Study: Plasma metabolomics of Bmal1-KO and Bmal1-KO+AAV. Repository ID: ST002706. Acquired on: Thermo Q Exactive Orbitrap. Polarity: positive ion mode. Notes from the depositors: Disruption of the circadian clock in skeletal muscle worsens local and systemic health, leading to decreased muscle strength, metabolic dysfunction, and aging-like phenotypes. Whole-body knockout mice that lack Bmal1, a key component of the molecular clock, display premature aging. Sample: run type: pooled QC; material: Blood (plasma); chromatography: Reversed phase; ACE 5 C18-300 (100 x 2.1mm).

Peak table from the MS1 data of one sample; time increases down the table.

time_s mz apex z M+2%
42 257.057 3.4e4 - -
42 123.063 2.0e5 - -
42 193.966 1.7e5 - -
42 107.068 1.6e5 - -
42 542.123 1.5e5 - -
42 595.138 1.4e5 - -
42 149.114 1.2e5 - -
42 151.130 1.1e5 - -
42 474.137 1.1e5 - -
42 153.146 1.0e5 - -
42 527.151 9.6e4 - -
42 175.130 9.4e4 - -
42 317.095 9.2e4 - -
42 124.114 9.0e4 - -
42 165.110 8.6e4 - -
42 191.105 8.0e4 - -
42 153.110 7.1e4 - -
42 97.084 6.6e4 - -
42 645.148 5.6e4 - -
42 208.982 5.2e4 - -
42 293.013 5.1e4 - -
42 225.914 4.8e4 - -
42 625.082 4.3e4 - -
42 241.000 7.5e4 - -
42 221.961 6.7e4 - -
42 108.100 3.4e4 - -
42 141.109 3.3e5 - -
42 272.120 1.9e5 - -
42 288.093 1.9e5 - -
42 220.106 1.5e5 - -
42 188.987 1.3e5 - -
42 154.983 1.0e5 - -
42 304.067 8.7e4 - -
42 209.940 8.2e4 - -
42 236.080 7.1e4 - -
42 164.012 7.0e4 - -
42 340.107 6.2e4 - -
42 271.119 6.0e4 - -
42 324.133 5.6e4 - -
42 183.065 5.1e4 - -
